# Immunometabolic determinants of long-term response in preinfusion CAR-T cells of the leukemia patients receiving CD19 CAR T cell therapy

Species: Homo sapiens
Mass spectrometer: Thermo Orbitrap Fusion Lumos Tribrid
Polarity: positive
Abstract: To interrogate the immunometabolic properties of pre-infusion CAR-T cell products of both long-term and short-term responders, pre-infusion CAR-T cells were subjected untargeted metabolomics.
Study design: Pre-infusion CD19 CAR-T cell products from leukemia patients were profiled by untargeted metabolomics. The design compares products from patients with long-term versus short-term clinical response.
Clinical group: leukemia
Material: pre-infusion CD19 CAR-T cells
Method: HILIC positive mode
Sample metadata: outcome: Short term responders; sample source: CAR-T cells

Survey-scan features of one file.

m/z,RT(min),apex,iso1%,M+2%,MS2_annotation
711.0695,5.50,2.7e6,12,-,
717.0605,5.50,1.4e6,7,44,
709.0725,5.50,1.4e6,10,-,
118.0862,5.53,2.4e6,-,-,
104.1069,5.55,1.1e8,0,-,
105.1101,5.55,6.5e6,2,-,
208.1161,5.58,1.6e7,11,-,
104.1069,5.59,1.0e8,-,-,
98.0712,5.61,1.4e6,-,-,C4H8N3+
104.1070,5.64,3.6e7,-,-,
118.0862,5.68,4.8e6,5,-,
233.0544,5.76,2.5e6,6,39,
100.0869,5.91,3.1e6,4,-,C4H10N3+
103.0866,5.96,1.7e6,5,-,C4H11N2O+
167.0897,6.05,1.5e8,9,-,
119.0685,6.05,2.8e6,7,3,
166.0865,6.05,2.7e6,-,-,C9H12NO2+
150.0631,6.05,1.3e6,9,-,
121.0841,6.06,7.9e7,8,-,
104.0575,6.06,8.8e6,7,1,
118.0651,6.06,1.9e6,-,-,
120.0808,6.06,1.4e6,-,-,
132.0524,6.06,1.3e6,10,-,
211.0535,6.07,4.8e6,7,-,
132.1018,6.10,1.4e6,-,-,
167.1628,6.12,1.3e7,8,-,
118.0862,6.16,7.9e6,-,-,
132.1019,6.16,1.6e6,-,-,
113.1073,6.18,1.6e6,-,-,1;4-Diazabicyclo[2.2.2]octane; C6H12N2 [M+H]+
104.9923,6.27,1.5e6,-,-,
333.0385,6.29,2.4e6,9,-,
355.0204,6.29,1.9e6,9,-,
132.1018,6.29,1.3e6,-,-,
189.0049,6.30,2.3e6,4,-,
311.0567,6.30,2.0e6,8,-,
359.1245,6.30,1.9e6,16,3,
167.0229,6.31,6.8e6,5,1,
341.0829,6.31,1.5e6,4,-,
363.0649,6.32,1.3e6,-,-,
118.0862,6.33,6.9e6,-,-,
132.1018,6.33,1.9e6,7,-,
131.1179,6.33,1.3e6,-,-,C6H15N2O+
197.0492,6.34,8.2e6,-,-,
349.1273,6.34,1.6e6,-,-,
371.1093,6.35,1.5e6,-,-,
265.1118,6.36,6.3e6,12,4,C12H17N4OS+
219.0312,6.36,2.2e6,-,-,
205.0682,6.36,1.6e6,7,-,
140.0681,6.36,1.6e6,5,-,
122.0713,6.36,1.3e6,6,-,
104.9923,6.40,2.3e6,3,-,
186.9955,6.40,1.6e6,5,-,
188.0918,6.46,9.0e6,8,-,C8H14NO4+
332.8944,6.55,1.0e8,7,29,
234.9174,6.55,9.7e7,5,22,
136.9401,6.55,8.9e7,2,15,
430.8713,6.55,2.0e7,9,35,
528.8483,6.55,1.9e7,10,42,
626.8252,6.55,1.1e7,13,48,
336.8904,6.55,2.9e6,10,6,
112.8956,6.55,2.6e6,-,-,
724.8019,6.55,2.5e6,16,56,
308.8499,6.55,2.0e6,-,-,
610.8511,6.55,1.6e6,16,40,
238.9134,6.55,1.5e6,-,-,
532.8450,6.55,1.5e6,12,12,
316.9204,6.56,8.9e6,8,20,
414.8974,6.56,3.9e6,11,31,
512.8742,6.56,2.5e6,11,34,
176.8754,6.56,1.6e6,-,-,
112.8957,6.57,2.2e6,-,-,
218.9433,6.58,5.7e6,-,-,
156.0421,6.59,4.2e6,-,-,
113.1073,6.65,1.9e6,-,-,C6H13N2+
157.0971,6.67,1.4e6,7,-,C7H13N2O2+
136.0617,6.70,3.3e6,-,-,Adenine; C5H5N5 [M+H]+
204.1229,6.74,4.3e6,9,-,
199.0012,6.74,1.6e6,-,-,
113.1073,6.74,2.4e6,7,-,C6H13N2+
80.1309,6.75,7.0e6,5,-,
118.0862,6.79,2.9e6,-,-,
126.1365,6.83,7.1e7,6,1,
80.1309,6.83,3.3e7,5,-,
125.1303,6.83,1.4e6,-,-,
188.0918,6.85,4.4e6,9,-,C8H14NO4+
116.0706,6.87,1.5e7,5,-,C5H10NO2+
131.1178,6.88,3.4e6,6,-,
305.0845,6.88,2.2e6,10,-,
74.0964,6.88,1.9e6,-,-,
126.0220,6.89,5.6e6,2,4,
170.1003,6.90,8.3e6,4,-,
169.9858,6.90,5.0e6,-,-,
160.0344,6.90,4.6e6,12,-,
334.1066,6.91,5.5e6,-,-,
333.9922,6.91,3.7e6,-,-,
324.0409,6.91,3.1e6,-,-,
251.9890,6.91,2.1e6,-,-,
284.9724,6.91,1.9e6,-,-,
498.1128,6.91,1.7e6,-,-,
416.1099,6.91,1.7e6,-,-,
415.9950,6.91,1.6e6,-,-,
140.0681,6.91,1.3e6,-,-,
252.1035,6.91,1.3e6,5,-,
497.9982,6.92,1.4e6,-,-,
580.0015,6.92,1.3e6,-,-,
178.2864,6.94,3.1e6,-,-,
244.9541,6.95,6.5e6,-,-,
326.9572,6.95,1.9e6,-,-,
572.9661,6.95,1.3e6,-,-,
268.9851,6.96,9.5e6,-,-,
408.9604,6.96,2.9e6,-,-,
186.9874,6.96,2.7e6,-,-,
161.0184,6.96,1.7e6,-,-,
679.0135,6.97,1.0e8,18,-,
761.0163,6.97,6.3e7,-,-,
254.9829,6.97,8.1e6,11,-,
720.0148,6.97,7.1e6,19,-,
763.0215,6.97,3.1e6,-,-,
720.5164,6.97,3.0e6,43,-,
418.9891,6.97,2.8e6,-,-,
350.9814,6.97,2.7e6,-,-,
679.5150,6.97,2.4e6,-,-,
490.9634,6.97,2.3e6,-,-,
75.4456,6.97,2.2e6,-,-,
246.9511,6.97,1.9e6,-,-,
664.9977,6.97,1.4e6,-,-,
350.9689,6.97,1.3e6,-,-,
515.0076,6.98,3.7e8,13,3,
104.9923,6.98,2.3e8,-,-,
597.0108,6.98,1.9e8,15,4,
761.5182,6.98,2.9e6,-,-,
186.9954,6.99,5.0e8,4,1,
336.9861,6.99,2.2e6,-,-,
582.9949,6.99,2.0e6,-,-,
268.9986,7.00,1.5e9,7,1,
433.0047,7.00,5.3e8,11,-,
351.0016,7.00,5.0e8,9,2,
762.0197,7.00,1.2e7,-,-,
500.9922,7.00,3.0e6,-,-,
105.9956,7.01,6.2e6,-,-,
178.2840,7.01,4.9e6,-,-,
638.0123,7.01,4.4e6,-,-,
514.9625,7.01,2.9e6,-,-,
638.5140,7.01,1.6e6,-,-,
666.9868,7.05,1.6e6,-,-,
789.9910,7.05,1.3e6,-,-,
202.2165,7.06,3.9e6,-,-,C12H28NO+
625.9854,7.06,1.3e6,-,-,
136.0617,7.12,2.3e6,-,-,
611.0819,7.14,1.6e6,18,10,
271.0081,7.14,1.3e6,-,-,
189.0048,7.15,2.1e6,-,-,
167.0228,7.15,1.9e6,-,-,
529.0790,7.17,2.4e6,18,12,
140.0681,7.17,2.0e6,-,-,
447.0761,7.18,5.1e6,14,9,
365.0729,7.19,7.5e6,11,4,
283.0699,7.20,2.8e7,8,5,
543.1504,7.21,3.2e6,19,8,
131.1178,7.23,1.3e6,-,-,
113.1072,7.29,1.3e6,-,-,1;4-Diazabicyclo[2.2.2]octane; C6H12N2 [M+H]+
74.0964,7.31,1.5e6,-,-,
521.1685,7.35,4.1e6,21,10,
131.1178,7.35,1.5e6,-,-,
239.1061,7.36,1.5e8,8,4,
261.0880,7.36,1.3e8,8,5,
499.1866,7.36,1.9e7,19,8,
477.2046,7.36,7.0e6,19,8,C16H37N4O8S2+
297.1592,7.36,5.5e6,9,4,
737.2847,7.36,2.6e6,29,19,
759.2665,7.36,1.7e6,34,14,
277.0620,7.36,1.4e6,6,8,
118.0862,7.37,1.5e6,-,-,
162.1124,7.60,4.3e6,8,-,C7H16NO3+
132.0767,7.68,2.7e6,5,-,Creatine; C4H9N3O2 [M+H]+
118.0862,7.71,1.3e6,-,-,
335.0949,7.91,1.7e7,13,-,C11H20NaO10+
365.1054,7.93,9.2e7,14,3,
363.0903,7.93,3.6e6,15,16,
330.1396,7.93,1.8e6,-,-,
90.0549,7.93,1.3e6,3,-,
118.0862,7.95,2.3e6,-,-,
360.1504,7.97,1.8e6,15,3,
118.0862,8.19,2.1e6,-,-,
258.1102,8.20,1.9e7,9,1,C8H21NO6P+
280.0921,8.20,1.0e7,8,1,C8H20NO6P [M+Na]+
147.0765,8.22,5.0e6,6,-,Glutamine; C5H10N2O3 [M+H]+
130.0499,8.22,3.4e6,5,-,
74.0964,8.28,2.0e6,-,-,
133.0607,8.39,1.4e6,5,-,
238.0452,8.41,4.3e6,5,1,
216.0631,8.41,4.2e6,5,1,
260.0271,8.41,1.8e6,6,-,
365.1054,8.44,1.7e6,13,3,
214.9692,8.48,1.5e6,4,-,
392.0342,8.52,1.6e6,-,-,
348.0704,8.56,5.3e7,11,2,
370.0522,8.56,8.9e6,11,2,
136.0617,8.57,1.7e7,6,-,
118.0862,8.57,3.1e6,6,-,
247.0939,8.58,1.1e7,9,1,C10H11N6O2+
189.0871,8.60,2.4e6,-,-,C7H13N2O4+
325.0433,8.65,4.4e6,11,2,
347.0251,8.66,2.8e6,10,-,
252.0197,8.66,1.7e6,10,-,
131.1178,8.66,1.3e6,-,-,
369.0070,8.67,1.8e6,11,3,
113.1073,8.67,1.6e6,-,-,C6H13N2+
148.0605,8.73,5.4e7,6,1,
371.0363,8.73,4.8e6,11,2,
130.0499,8.74,1.1e7,5,-,
349.0544,8.74,7.7e6,10,2,
84.0444,8.74,6.4e6,4,-,C4H6NO+
137.0457,8.74,5.5e6,6,-,
102.0550,8.74,2.2e6,4,-,
131.1178,8.74,1.3e6,-,-,
308.0913,8.79,6.4e6,11,4,
336.8942,8.81,1.4e6,5,-,
280.9643,8.82,4.4e6,4,3,
416.8606,8.82,4.0e6,5,3,
438.8424,8.82,1.6e6,5,3,
302.9464,8.83,1.4e6,5,4,
324.0593,8.95,5.5e6,10,2,
346.0411,8.95,1.4e6,11,-,
112.0505,8.96,2.4e6,5,-,
364.0654,9.00,1.4e7,10,2,
386.0472,9.00,2.9e6,10,2,
152.0567,9.00,2.0e6,6,-,
85.0284,9.05,1.5e6,-,-,
183.0530,9.06,1.6e6,5,-,
739.2108,9.06,1.3e6,26,-,
381.1004,9.07,6.3e7,14,3,Lactobionic acid; C12H22O12 [M+Na]+
305.0846,9.07,1.3e6,12,-,
359.1186,9.08,3.4e7,14,3,Lactobionic acid; C12H22O12 [M+H]+
376.1452,9.08,3.3e7,14,3,Lactobionic acid; C12H22O12 [M+NH4]+
179.0551,9.08,1.7e7,6,1,
133.0495,9.08,9.4e6,6,-,
197.0656,9.08,7.2e6,7,1,
115.0389,9.08,5.6e6,5,-,C5H7O3+
125.0233,9.08,4.4e6,7,-,C6H5O3+
97.0283,9.08,3.3e6,5,-,
85.0283,9.08,2.8e6,5,-,
341.1079,9.08,1.9e6,14,-,C12H21O11+
330.1396,9.08,1.8e6,15,4,
300.1291,9.08,1.7e6,15,-,C10H22NO9+
560.0787,9.10,5.5e6,19,4,C15H24N5O14P2+
500.1376,9.11,2.9e6,14,-,
175.1190,9.13,1.7e7,6,-,Arginine; C6H14N4O2 [M+H]+
252.0197,9.13,1.5e6,11,-,
130.0975,9.15,2.2e6,5,-,C5H12N3O+
142.0264,9.15,1.4e6,-,-,
608.0889,9.16,2.4e6,21,7,
246.1562,9.18,2.7e6,10,5,C9H20N5O3+
112.0505,9.19,1.4e6,4,-,
447.0678,9.19,1.4e6,12,-,
324.0593,9.19,1.4e6,10,-,
405.0096,9.31,2.6e6,9,3,C9H15N2O12P2+
184.0734,9.34,3.1e7,5,-,C5H15NO4P+
262.0508,9.34,2.0e6,-,-,
113.1073,9.53,1.7e6,-,-,C6H13N2+
159.1128,9.56,1.3e6,-,-,
199.0013,9.72,4.4e6,-,-,
222.0013,9.75,1.9e6,-,-,
184.0456,9.78,2.2e6,3,2,
166.0517,9.78,1.4e6,-,-,
165.0509,9.80,1.3e7,3,15,
142.0349,9.80,4.0e6,3,14,
124.0243,9.80,2.4e6,12,-,
200.9967,9.87,1.7e6,-,-,
142.0349,10.01,2.1e6,-,-,
113.1073,10.01,1.8e6,-,-,
118.0862,10.07,2.2e6,-,-,
159.1128,10.38,1.7e6,-,-,
159.1128,10.42,1.7e6,-,-,
113.1073,10.93,2.4e6,-,-,
118.0862,10.97,2.3e6,-,-,
159.1128,10.97,2.3e6,-,-,
118.0862,11.07,2.3e6,-,-,
159.1128,11.16,2.3e6,-,-,
131.1179,11.21,3.3e6,-,-,
115.0865,11.21,1.3e6,-,-,
113.1073,11.23,2.6e6,-,-,
131.1179,11.33,3.6e6,-,-,
113.1073,11.34,2.7e6,7,-,
118.0862,11.34,2.3e6,-,-,
122.0964,11.37,1.3e6,-,-,C8H12N+
140.0018,11.38,4.8e6,5,-,
158.0125,11.38,1.7e6,-,-,
181.0286,11.43,2.9e6,-,-,
159.1128,11.44,2.5e6,-,-,C7H15N2O2+
118.0862,11.49,2.2e6,-,-,
136.0617,11.53,6.7e6,-,-,Adenine; C5H5N5 [M+H]+
155.9743,11.53,2.1e6,5,-,
124.0524,11.54,2.0e6,-,-,
123.0553,11.54,1.6e6,8,4,Nicotinamide; C6H6N2O [M+H]+
122.0965,11.54,1.4e6,-,-,C8H12N+
118.0863,11.58,1.8e6,-,-,
130.1590,11.61,1.4e6,-,-,
124.0523,11.65,1.9e6,-,-,
202.2165,11.67,5.8e6,9,-,C12H28NO+
122.0964,11.69,1.4e6,-,-,C8H12N+
130.1590,11.73,2.0e6,-,-,
122.0964,11.82,1.5e6,-,-,C8H12N+
130.1590,11.87,1.5e6,-,-,
130.1590,11.94,1.3e6,-,-,
122.0964,12.06,1.4e6,-,-,C8H12N+
122.0964,12.41,1.3e6,-,-,C8H12N+
122.0964,12.50,1.3e6,-,-,C8H12N+
136.0617,12.51,3.8e6,-,-,Adenine; C5H5N5 [M+H]+
122.0964,12.68,1.4e6,-,-,C8H12N+
122.0964,12.74,1.5e6,-,-,C8H12N+
124.0869,12.80,2.5e6,-,-,
124.0869,12.85,1.8e6,-,-,
85.0760,12.85,1.6e6,-,-,C4H9N2+
136.0617,12.87,4.9e6,-,-,
122.0964,12.87,1.7e6,-,-,C8H12N+
124.0869,12.93,1.7e6,-,-,
85.0760,12.93,1.4e6,-,-,C4H9N2+
122.0965,12.95,1.8e6,-,-,C8H12N+
122.0964,12.99,1.9e6,-,-,C8H12N+
136.0617,13.03,4.9e6,-,-,
122.0964,13.03,2.0e6,-,-,C8H12N+
124.0869,13.04,4.5e6,7,-,
98.0712,13.04,2.0e6,-,-,C4H8N3+
85.0760,13.08,2.2e6,5,-,
136.0617,13.13,4.7e6,-,-,
124.0869,13.22,3.0e6,-,-,
98.0712,13.22,1.6e6,-,-,C4H8N3+
85.0760,13.25,1.7e6,-,-,
122.0964,13.28,2.3e6,-,-,C8H12N+
136.0617,13.35,4.3e6,-,-,
122.0964,13.36,2.5e6,-,-,C8H12N+
85.0760,13.37,2.7e6,3,2,C4H9N2+
124.0869,13.38,2.5e6,-,-,
124.0869,13.45,3.2e6,-,-,
85.0760,13.46,2.1e6,-,-,C4H9N2+
136.0617,13.47,4.0e6,-,-,Adenine; C5H5N5 [M+H]+
122.0964,13.51,2.8e6,-,-,C8H12N+
124.0869,13.57,3.8e6,-,-,
85.0760,13.57,2.6e6,-,-,C4H9N2+
98.0712,13.57,1.6e6,-,-,
130.1590,13.65,1.4e6,-,-,
124.0869,13.67,3.6e6,-,-,
122.0964,13.81,3.4e6,-,-,C8H12N+
124.0869,13.83,3.7e6,-,-,
85.0760,13.83,2.8e6,4,-,
124.0869,13.92,5.7e6,5,-,
85.0760,13.92,3.9e6,-,-,C4H9N2+
98.0712,13.92,2.1e6,-,-,C4H8N3+
130.1590,13.94,2.0e6,-,-,
124.0869,14.00,2.5e6,-,-,
85.0760,14.01,3.3e6,-,-,C4H9N2+
130.1590,14.03,2.2e6,-,-,
122.0964,14.08,4.2e6,-,-,C8H12N+
124.0869,14.08,3.2e6,-,-,
85.0760,14.16,3.4e6,-,-,C4H9N2+
130.1590,14.16,2.1e6,-,-,
98.0712,14.18,1.5e6,-,-,C4H8N3+
124.0869,14.19,4.1e6,-,-,
130.1590,14.30,2.5e6,-,-,
100.0756,14.31,1.3e6,-,-,
124.0869,14.32,5.9e6,7,-,
98.0712,14.32,2.0e6,-,-,C4H8N3+
83.0603,14.32,1.4e6,-,-,
100.0756,14.34,1.3e6,-,-,
125.1073,14.35,1.6e6,-,-,C7H13N2+
85.0760,14.42,2.8e6,-,-,C4H9N2+
124.0869,14.43,4.6e6,6,-,
98.0712,14.43,1.7e6,-,-,C4H8N3+
83.0603,14.43,1.5e6,-,-,C4H7N2+
124.0869,14.49,7.2e6,-,-,
130.1590,14.49,2.6e6,-,-,
98.0712,14.49,2.5e6,-,-,C4H8N3+
83.0603,14.49,1.6e6,-,-,
124.0869,14.56,5.5e6,-,-,
85.0760,14.56,3.4e6,-,-,C4H9N2+
98.0712,14.56,2.2e6,-,-,C4H8N3+
187.2250,14.58,1.5e6,-,-,
124.0869,14.62,1.1e7,-,-,
85.0760,14.62,4.4e6,4,-,C4H9N2+
98.0712,14.62,3.1e6,-,-,C4H8N3+
83.0603,14.62,2.0e6,-,-,C4H7N2+
113.0709,14.62,1.5e6,-,-,C5H9N2O+
81.0447,14.62,1.4e6,-,-,
99.0553,14.62,1.3e6,-,-,C4H7N2O+
100.0756,14.65,1.5e6,-,-,
130.1590,14.66,2.9e6,-,-,
124.0869,14.67,5.2e6,-,-,
125.1073,14.69,1.7e6,-,-,C7H13N2+
124.0869,14.71,6.3e6,-,-,
98.0712,14.71,2.2e6,-,-,C4H8N3+
130.1590,14.74,2.8e6,-,-,
83.0603,14.78,1.3e6,-,-,C4H7N2+
130.1590,14.80,2.8e6,-,-,
124.0869,14.82,8.3e6,5,-,
85.0760,14.82,3.3e6,-,-,C4H9N2+
98.0712,14.82,2.8e6,-,-,C4H8N3+
83.0603,14.82,1.9e6,-,-,C4H7N2+
113.0709,14.82,1.4e6,-,-,C5H9N2O+
130.1590,14.83,2.8e6,-,-,
186.2217,14.85,1.1e7,-,-,Tributylamine; C12H27N [M+H]+
85.0760,14.89,3.0e6,-,-,C4H9N2+
83.0603,14.89,1.6e6,-,-,C4H7N2+
130.1590,14.91,2.9e6,-,-,
210.9931,14.91,2.3e6,4,-,
98.0712,14.93,2.5e6,-,-,C4H8N3+
202.2165,14.97,1.0e7,-,-,
122.0964,14.97,7.2e6,-,-,C8H12N+
252.0197,14.97,6.5e6,-,-,
130.1590,14.97,3.0e6,-,-,
74.0964,14.98,2.0e6,-,-,
